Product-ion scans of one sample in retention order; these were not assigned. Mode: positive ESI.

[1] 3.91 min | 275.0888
Peak m/z: 76.9717 99.9832 148.9874 150.9767 155.0858 167.0051 167.0436 183.0843 200.0347 203.0721 210.0744 217.0399 229.0772 237.1171 247.0943 249.0880 252.1221 254.0915 265.1901 268.0890 273.1703 273.2263
Abund: 50 53 100 52 56 66 64 57 44 51 61 51 53 57 50 44 58 78 61 53 67 56

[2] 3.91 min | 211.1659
Peak m/z: 93.0662 95.0822 99.0409 105.0693 133.1040 135.1132 141.0916 144.0009 149.0593 150.0562 158.0167 159.0517 175.1490 176.0491 178.0618 180.0752 188.0838 189.0923 191.0762 192.1369 193.1604 208.0801
Abund: 36 47 30 35 34 67 37 35 100 28 38 42 86 28 32 37 40 89 39 35 41 35

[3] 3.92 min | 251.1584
Peak m/z: 109.1019 113.0620 121.0693 125.0922 127.1079 135.0876 144.1092 151.1114 160.0649 166.0087 168.0691 169.1232 178.9847 188.1440 197.1348 201.1256 202.9588 207.0623 219.0893 221.0282 230.0966 251.1617
Abund: 4 4 4 4 4 4 4 6 5 5 5 4 5 5 6 5 4 4 6 5 5 100

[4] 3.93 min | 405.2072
Peak m/z: 111.0836 114.0907 133.0826 172.1026 174.0743 190.1201 199.1322 213.1150 217.1954 219.1003 231.1219 232.1307 245.1387 249.1353 285.0837 298.0374 368.6767 385.2490 387.2093 388.2028 403.2055 403.3120
Abund: 29 26 30 26 29 26 27 65 26 25 35 33 42 26 38 26 26 28 100 32 35 29

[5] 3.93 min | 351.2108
Peak m/z: 123.0385 151.1089 159.1145 165.0894 175.0762 179.0314 186.0424 194.0563 205.1280 221.1229 230.1389 241.0871 244.1717 264.1251 281.0688 304.1068 310.0722 330.7862 342.1357 349.1617 349.2010 351.2130
Abund: 15 15 13 14 13 13 16 16 15 13 14 13 13 15 14 16 13 13 13 26 25 100

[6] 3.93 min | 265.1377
Peak m/z: 85.1015 95.0466 101.0568 105.0673 119.0869 123.0792 128.9660 133.0642 135.1149 139.1120 160.1178 163.0703 184.8850 192.0294 199.0087 203.1460 223.1816 226.1081 239.2089 245.0744 247.0882 248.0934
Abund: 90 71 68 66 74 76 66 89 65 70 68 100 81 65 70 66 71 66 76 90 68 71

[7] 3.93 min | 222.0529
Peak m/z: 105.0714 109.0623 122.0568 126.9668 143.1027 158.9991 163.1093 175.1473 181.0622 181.0836 181.1211 182.1216 183.1113 187.1734 194.1035 200.0855 200.1080 202.1091 205.0824 205.1232 211.0998 222.0551
Abund: 62 66 58 59 71 60 85 74 100 61 74 84 67 73 69 75 83 60 61 59 60 74

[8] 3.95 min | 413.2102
Peak m/z: 79.0531 89.0629 93.0701 99.0779 143.1051 147.1233 175.1526 183.0549 225.1245 227.1627 298.1063 299.1209 322.1096 343.2117 354.0961 357.0647 383.1310 390.2027 391.1586 402.7408 411.2276 413.2120
Abund: 10 10 10 11 10 9 10 10 11 10 10 11 9 10 10 11 10 9 10 9 10 100

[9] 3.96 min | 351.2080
Peak m/z: 85.0648 99.0442 107.0823 111.0761 123.0417 141.0933 161.0991 206.0470 209.0777 250.1197 251.0711 258.1465 297.1450 305.0776 307.1447 312.1436 314.0805 314.2428 322.1489 329.0764 333.2072 349.1973
Abund: 37 41 36 36 40 46 47 44 40 41 44 42 38 38 42 38 46 36 48 50 38 100

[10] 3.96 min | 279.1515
Peak m/z: 110.0582 119.0804 123.0417 135.0784 143.0766 155.1058 175.1158 190.0983 192.0654 192.8799 222.0563 237.1112 237.1419 245.1512 253.1410 256.9519 257.0923 260.1136 263.0524 264.1576 269.0809 279.1549
Abund: 47 40 35 41 44 37 43 53 43 37 44 38 44 50 36 46 44 37 47 51 47 100

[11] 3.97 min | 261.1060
Peak m/z: 107.0802 155.0416 169.1234 170.9843 177.0250 181.0461 184.8769 189.0596 196.1273 197.0956 198.1168 219.0665 222.1213 223.1072 224.1161 226.8327 241.0809 241.1219 243.1310 247.0475 250.1006 261.1091
Abund: 7 9 7 7 6 9 9 8 7 7 9 7 8 8 8 7 7 7 8 6 7 100

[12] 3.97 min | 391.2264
Peak m/z: 91.0535 125.0922 157.0847 168.0742 179.0778 203.1254 213.1104 217.1464 227.1220 228.1354 231.1203 235.0759 245.1342 262.1154 279.1601 354.2622 355.2079 370.2221 373.2227 374.2246 375.2356 389.1945
Abund: 12 16 19 10 12 21 24 20 13 17 18 11 22 20 12 13 18 12 100 23 12 24

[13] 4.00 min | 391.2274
Peak m/z: 114.0864 125.0966 135.0737 149.0268 157.0842 175.0999 180.0406 188.0702 190.1256 213.1151 214.0887 231.1289 245.1428 316.1117 347.1049 354.2646 355.2088 371.2184 373.2226 374.2305 375.2102 389.1880
Abund: 18 26 18 20 34 20 19 19 18 35 20 18 38 18 19 33 25 22 100 24 25 18

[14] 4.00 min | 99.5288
Peak m/z: 90.5244
Abund: 100

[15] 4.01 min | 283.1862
Peak m/z: 93.0689 95.0854 107.0926 125.0918 133.0619 137.0959 155.1503 165.0678 165.0923 169.1053 198.9469 201.1482 205.0937 206.0697 236.9425 237.1907 247.1358 247.1704 263.1362 265.1750 267.1254 283.1897
Abund: 40 39 38 37 37 38 38 42 37 35 38 38 46 35 37 42 37 64 39 70 35 100

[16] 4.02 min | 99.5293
Peak m/z: 91.0041 97.0086
Abund: 100 98

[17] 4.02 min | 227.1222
Peak m/z: 101.9636 109.1018 112.9689 113.0408 119.0868 140.0784 143.9610 155.1057 161.9716 167.1286 176.0756 182.1081 184.0929 185.1002 186.9826 194.1089 208.0887 209.1528 210.1177 217.0722 217.1116 227.1260
Abund: 14 15 15 18 17 12 46 12 15 18 13 15 15 11 12 16 16 12 15 12 32 100

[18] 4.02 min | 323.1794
Peak m/z: 97.1027 136.0748 141.0908 143.1050 149.0219 171.1509 181.1666 191.0598 205.0737 209.1322 215.1295 219.1032 221.1051 227.1445 239.0918 248.1686 265.1222 281.0087 307.1911 309.0426 321.1687 323.1824
Abund: 20 23 23 22 23 25 17 17 20 22 21 18 28 17 21 18 23 28 26 23 60 100

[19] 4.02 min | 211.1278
Peak m/z: 100.0509 110.0393 121.0430 125.0365 125.9885 144.0016 149.0625 151.1138 157.1074 167.0180 169.0846 170.0681 171.0754 173.0098 173.0804 175.1446 187.0807 189.0760 193.0858 199.0844 207.0651 211.1306
Abund: 15 24 17 16 15 14 39 20 14 14 16 18 19 15 16 15 18 16 32 16 15 100

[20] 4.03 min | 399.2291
Peak m/z: 113.0908 117.0734 139.0791 142.9955 168.0174 191.0708 192.1480 205.0823 217.1514 219.1347 224.1310 227.0875 227.1655 238.0508 238.2586 239.1349 252.1727 263.1684 304.1430 332.1485 351.1098 399.2313
Abund: 17 18 17 16 19 16 17 22 15 18 18 17 16 16 18 17 17 15 21 16 21 100

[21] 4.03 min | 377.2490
Peak m/z: 97.1027 109.0664 123.0810 125.0902 135.0528 143.1064 153.0897 187.1515 190.1064 203.0807 217.1417 230.1147 243.0720 245.1367 249.0755 269.1329 275.1345 321.1187 333.1286 341.1957 359.2436 375.1840
Abund: 29 31 29 28 32 33 27 27 27 33 100 28 29 29 28 33 31 32 27 29 95 73

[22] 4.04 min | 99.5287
Peak m/z: 78.9981 79.0176 90.5225 91.5346 91.5593 99.5299
Abund: 82 76 83 32 97 100

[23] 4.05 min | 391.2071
Peak m/z: 125.0587 155.1003 168.0715 168.1051 199.0871 209.1609 211.1054 243.0687 247.1005 249.1602 253.1945 272.1923 311.0856 325.1273 347.1492 363.6797 369.1924 371.1453 373.1264 381.1268 389.1974 391.2060
Abund: 10 11 9 9 10 11 9 9 10 12 12 13 10 9 11 10 11 9 9 9 12 100

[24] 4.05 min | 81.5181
Peak m/z: 78.9451 79.0134 79.7073
Abund: 30 100 9

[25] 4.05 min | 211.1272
Peak m/z: 105.0305 120.0182 123.0967 125.9886 135.1198 148.0443 149.0582 150.0690 164.1546 167.0667 169.0897 174.0557 186.9636 192.0872 193.0510 193.0870 193.1617 194.1643 199.0731 200.0909 207.1451 211.1273
Abund: 29 28 24 47 23 28 54 26 24 24 27 27 24 27 28 27 25 23 26 32 26 100

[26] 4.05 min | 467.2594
Peak m/z: 89.0619 101.0727 102.0656 173.0803 177.1414 181.1290 191.1450 199.1433 200.0740 207.1022 208.1346 225.1122 227.1151 251.1284 261.1040 310.1666 322.6559 325.1512 400.1324 449.2661 465.2485 465.2843
Abund: 74 62 61 69 69 60 72 58 59 59 74 58 58 91 100 70 58 65 69 92 99 80

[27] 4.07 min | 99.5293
Peak m/z: 82.0141 83.9923 88.0232 97.0516
Abund: 86 98 100 57

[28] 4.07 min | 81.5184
Peak m/z: 79.0175 79.5203
Abund: 100 42

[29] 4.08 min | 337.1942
Peak m/z: 101.0946 106.9791 143.1072 149.1042 161.0254 179.1036 203.1711 209.1146 223.1336 251.1304 253.0834 259.1669 263.2584 263.3230 294.0782 297.2025 302.1534 303.1541 319.1793 327.1649 330.1632 337.1987
Abund: 17 17 18 18 18 15 16 17 14 20 17 17 14 16 21 20 15 15 17 25 20 100

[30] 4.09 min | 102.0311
Peak m/z: 79.0169 79.0654 80.0186 81.9961 88.0210 88.0756 89.0195 91.0217 92.0246 97.0292 100.0329 102.0314
Abund: 58 2 14 4 100 5 12 11 4 28 16 14

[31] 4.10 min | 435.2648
Peak m/z: 192.0651 193.1700 203.1231 219.0795 239.1317 294.2185 327.6875 335.1777 337.0667 372.1851 374.1767 375.6507 399.2212 407.1096 416.2721 420.1876 424.2321 433.1876 433.2282 433.2542 433.7294 435.2690
Abund: 12 14 12 12 13 13 14 14 13 14 15 13 12 14 12 12 15 16 19 47 15 100

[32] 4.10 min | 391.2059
Peak m/z: 118.0747 123.0415 125.0921 132.0833 149.0322 155.0684 190.1282 204.0716 213.2129 216.9900 225.0764 227.0994 235.1281 245.1272 265.1219 266.1146 303.1613 350.0215 350.2077 374.2190 383.1733 391.2077
Abund: 13 13 10 10 13 13 14 14 11 10 10 10 12 14 11 11 11 11 12 14 11 100

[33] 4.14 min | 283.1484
Peak m/z: 113.0727 123.0793 155.1072 167.1365 180.9713 201.1258 205.1196 211.0942 215.0685 226.1081 229.0809 230.1421 231.1366 247.1259 249.1444 267.1127 267.2005 268.1383 270.1005 272.0995 275.0226 279.1405
Abund: 43 53 44 55 43 48 44 48 43 48 46 43 50 44 100 56 42 55 49 44 43 48

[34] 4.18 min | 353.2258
Peak m/z: 107.0863 133.1031 135.0459 149.1312 152.0718 171.1118 199.1490 201.0042 221.1583 229.0140 240.0961 245.1304 273.1112 284.1434 285.1172 311.2086 327.7128 331.0684 335.2606 351.1767 351.2142 353.2293
Abund: 4 3 3 3 3 3 3 3 3 4 3 3 4 4 4 3 3 4 3 3 11 100

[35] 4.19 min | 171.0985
Peak m/z: 79.0530 81.0689 85.0647 91.0535 93.0278 93.0719 97.0282 99.0431 101.0227 110.0685 111.0380 117.0702 130.0055 131.0013 136.9886 137.0888 150.0074 153.1241 154.0614 155.0536 168.0561 171.0997
Abund: 22 22 16 17 16 20 21 31 21 22 35 24 52 20 24 17 20 16 18 18 24 100

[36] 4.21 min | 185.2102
Peak m/z: 100.1126 117.9809 125.9864 127.0906 139.1120 143.9569 143.9957 145.0640 145.1057 145.9523 149.1750 151.1089 155.0685 161.9641 163.1120 163.9585 164.0783 167.1080 168.1129 170.1941 179.9819 185.2127
Abund: 14 24 11 15 10 9 10 11 9 10 9 10 14 11 13 9 13 12 12 9 12 100

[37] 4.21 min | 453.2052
Peak m/z: 139.0744 146.0918 147.0556 165.0894 209.0459 235.1032 237.1632 240.1116 275.1180 289.1778 295.1412 309.1625 320.1620 373.1613 416.2319 427.2549 433.2499 435.3103 440.1196 451.1369 451.2643 453.2115
Abund: 22 20 21 20 21 22 21 26 24 23 21 60 22 23 22 21 20 21 22 22 100 83

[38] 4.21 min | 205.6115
Peak m/z: 95.0835 97.9893 98.0661 109.0332 115.0237 124.0482 132.0468 136.0887 145.0520 146.9663 163.0982 167.0423 176.0942 181.0943 184.0956 185.1034 186.0968 189.1335 191.0763 194.1100 203.0637 203.1104
Abund: 28 26 24 26 25 26 25 31 26 28 19 31 30 30 21 30 20 26 34 36 23 100

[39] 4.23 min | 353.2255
Peak m/z: 127.0790 143.1051 162.0730 167.0978 171.0676 172.0922 179.0965 205.1251 228.1656 233.2228 237.1019 242.1204 277.1852 285.1610 303.1893 311.1280 319.2227 325.2102 332.1160 335.2152 351.1728 351.2135
Abund: 100 83 72 67 66 80 84 66 78 72 66 74 68 84 70 84 82 74 86 84 76 71

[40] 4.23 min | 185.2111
Peak m/z: 101.9602 116.9507 116.9744 117.9732 123.0130 127.9757 129.9761 132.0560 133.0527 143.9611 143.9969 145.0976 145.9475 146.0509 148.1752 156.0640 161.9707 164.0885 167.1287 170.1967 179.1258 185.2130
Abund: 6 6 5 7 5 7 10 8 9 12 7 6 8 8 2 6 13 2 6 6 7 100

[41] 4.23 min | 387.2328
Peak m/z: 97.0263 144.1068 153.1267 211.1172 231.1076 245.0700 245.1368 249.1008 251.1972 261.0580 279.2201 298.1234 309.2282 348.1552 351.1286 365.6526 366.1665 368.2480 368.2575 370.2346 379.1840 385.2451
Abund: 59 56 58 61 56 74 59 70 56 100 57 57 61 64 56 59 63 56 78 78 63 72

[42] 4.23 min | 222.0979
Peak m/z: 107.0864 130.9969 137.0517 146.0678 153.1316 160.0499 162.0021 165.0485 167.0283 169.0562 171.0208 181.0917 183.1006 201.0354 201.0692 209.0430 210.0515 213.0649 213.0911 215.0654 217.9617 222.0993
Abund: 28 26 33 36 27 31 37 31 34 29 33 29 28 30 28 29 27 31 33 29 27 100

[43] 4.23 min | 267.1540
Peak m/z: 123.0395 125.0544 137.0889 147.1184 152.1137 175.1157 177.0515 191.1066 203.0666 205.1227 207.0995 212.0783 223.2203 224.8975 225.1084 232.1845 249.1447 251.1152 255.1270 260.1327 265.1028 267.1541
Abund: 10 11 9 10 9 13 8 11 10 10 8 11 9 8 11 8 10 11 15 12 12 100

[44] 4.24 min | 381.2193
Peak m/z: 94.0731 99.0393 107.0843 121.1000 143.0670 193.1161 213.1114 231.1061 259.0681 263.0814 265.1432 310.1984 321.1921 323.2034 359.1662 360.7332 363.1848 365.2062 365.2531 379.2111 379.2413 381.2222
Abund: 38 24 27 25 28 29 24 32 24 24 26 24 26 24 24 29 31 24 26 74 73 100

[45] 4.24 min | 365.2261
Peak m/z: 117.0863 125.0655 166.0935 181.0783 205.1337 224.1043 237.0805 257.1943 271.0858 291.1941 307.1765 319.1871 321.1228 321.2099 323.1211 333.1759 341.0616 347.2088 357.1887 363.1185 363.2099 365.2307
Abund: 18 23 17 17 16 19 18 18 19 18 19 20 16 17 19 17 17 18 18 17 22 100

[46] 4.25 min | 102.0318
Peak m/z: 79.0171 79.0565 83.0502 88.0227 91.9235 97.0255 97.0419 97.9360 100.0329
Abund: 100 20 13 97 4 46 6 10 21

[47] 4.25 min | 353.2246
Peak m/z: 119.0760 138.0623 147.1183 155.1028 157.0775 162.0628 177.1203 182.0866 184.0281 185.2234 195.0278 235.0255 239.1257 248.0777 284.1837 292.1943 293.1340 315.1993 319.2403 324.6970 351.2063 353.2295
Abund: 18 12 12 13 13 18 14 14 12 13 12 13 13 12 12 12 11 14 16 12 30 100

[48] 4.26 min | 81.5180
Peak m/z: 79.0187
Abund: 100

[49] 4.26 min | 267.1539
Peak m/z: 81.0707 91.0573 93.0643 98.9847 139.0721 145.0975 163.1134 164.1496 179.1391 180.1073 183.2055 199.0311 214.1032 221.0429 226.1288 237.1171 243.0657 247.0975 248.1372 249.1865 257.1144 267.1566
Abund: 16 20 16 21 18 17 23 17 19 18 19 18 21 22 20 21 19 18 18 17 18 100

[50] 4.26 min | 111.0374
Peak m/z: 79.0140 87.0023 88.0199 97.0047 97.0282 98.0070 98.9609 99.0104 99.9076 100.0088 100.0288 101.0648 102.0300
Abund: 63 67 55 57 64 64 43 62 14 100 63 34 56

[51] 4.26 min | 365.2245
Peak m/z: 92.0705 123.0835 127.1036 159.1220 162.1363 166.8739 167.0704 168.0793 169.0426 183.1005 192.0569 207.1338 238.1142 250.1289 256.1897 258.1302 276.1786 305.1747 335.1294 363.1837 363.2209 365.2275
Abund: 10 8 8 10 10 9 15 10 10 9 9 9 9 10 8 11 10 8 10 13 9 100

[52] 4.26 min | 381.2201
Peak m/z: 99.0817 141.0695 154.0515 165.0893 167.0385 171.0962 179.0352 189.1307 264.0053 265.1413 269.1557 291.1984 305.1886 307.1572 323.1790 327.2050 344.2150 357.6852 359.1886 363.2197 379.2112 381.2228
Abund: 18 18 18 29 19 18 18 18 18 61 20 19 18 22 18 18 20 22 18 18 28 100

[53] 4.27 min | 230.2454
Peak m/z: 101.0606 121.9708 123.0635 131.0034 149.1261 157.0573 168.0172 175.0153 178.0669 184.1790 190.0018 198.0720 207.1850 212.1069 213.1430 217.1129 219.1111 225.0224 227.2491 230.2479
Abund: 8 7 4 5 8 9 8 7 7 6 6 10 6 8 8 6 1 7 2 100

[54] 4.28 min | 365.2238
Peak m/z: 95.0513 109.0642 122.0983 156.1010 191.0705 191.1172 200.1020 205.1504 215.1088 251.0863 251.1273 251.1683 255.0820 257.1076 291.1776 302.0808 319.1189 322.1159 327.2189 347.2935 363.2063 365.2266
Abund: 18 18 20 17 20 18 18 20 20 17 18 18 19 20 25 20 18 26 22 21 33 100

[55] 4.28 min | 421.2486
Peak m/z: 98.9727 108.0460 139.0531 159.0339 161.1265 183.1164 185.2150 207.0762 221.1136 247.1065 280.0815 283.0751 317.1665 349.1876 363.2113 376.0960 388.2542 395.1711 400.1519 419.2372 419.2787 421.2519
Abund: 20 20 19 20 20 20 20 22 23 20 23 20 21 19 29 20 20 23 21 82 30 100

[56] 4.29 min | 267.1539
Peak m/z: 111.0792 117.0689 123.0780 135.1197 139.0735 149.0926 153.0870 157.0997 161.1285 169.0533 179.0403 179.1361 183.1325 209.0225 219.0999 225.1465 249.1537 249.1816 251.2156 255.0915 258.1331 259.0900
Abund: 64 61 75 52 66 52 51 46 62 64 55 46 45 49 55 100 48 49 58 55 53 52

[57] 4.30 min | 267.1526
Peak m/z: 93.0679 122.0543 123.0369 123.0852 135.1150 160.0570 164.0805 165.0507 169.0480 186.1478 190.0687 202.8931 203.0774 206.1121 225.1391 231.1631 247.1189 250.1410 251.1493 253.1118 265.1346 267.1548
Abund: 17 14 16 23 15 15 16 15 20 14 14 18 21 14 31 16 21 18 16 17 16 100

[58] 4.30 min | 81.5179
Peak m/z: 79.0167 79.5172 81.5173
Abund: 100 26 29

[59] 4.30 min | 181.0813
Peak m/z: 95.0464 95.0891 97.0633 105.0304 107.0841 112.9856 121.0340 126.0286 128.0633 131.0421 139.0397 139.0741 141.0409 141.9547 148.0634 155.0682 156.0785 157.8764 159.9639 162.0144 162.0777 163.1182
Abund: 79 52 41 48 41 25 42 22 61 43 100 33 44 34 50 37 33 30 41 27 33 38

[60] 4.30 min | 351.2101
Peak m/z: 98.0679 122.0609 139.0671 157.0398 167.0717 172.1205 175.0731 181.0872 216.1637 221.0603 227.0601 235.1563 242.1074 253.1433 282.8561 287.1130 288.0040 312.1286 315.1139 334.2438 335.1580 347.0894
Abund: 74 100 65 96 68 68 74 62 64 64 68 82 71 74 64 83 70 70 82 82 91 68

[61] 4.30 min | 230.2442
Peak m/z: 128.9929 137.0933 149.1328 157.0049 159.9790 160.0470 168.0687 170.0172 170.0535 170.0821 173.0946 186.0664 190.0868 198.1332 199.1093 203.0718 211.0791 211.2150 212.1938 212.2257 224.0620 230.2456
Abund: 8 11 9 8 9 8 12 10 12 12 11 10 13 8 8 9 9 11 11 9 7 100

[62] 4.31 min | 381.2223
Peak m/z: 95.0425 123.0767 125.0608 179.0668 185.0524 189.0893 227.1306 234.1228 253.1054 265.1398 292.2074 295.2055 335.0887 352.1429 352.2139 363.2770 365.2027 369.1078 379.1836 379.2131 379.2480 381.2255
Abund: 25 27 23 25 28 25 27 33 28 32 29 27 29 28 28 30 25 25 31 27 60 100

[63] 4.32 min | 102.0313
Peak m/z: 79.0161 82.0178 88.0219 91.0155 91.0953 97.0268 99.8738 100.0344
Abund: 100 21 53 26 7 56 10 30

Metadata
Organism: Homo sapiens
Instrument: maXis
Sample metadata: time: 4 months after first collection (Time2); method: maXis Impact, ESI positive; material: hand skin swab; extract: ethanol-water (1:1)
Study: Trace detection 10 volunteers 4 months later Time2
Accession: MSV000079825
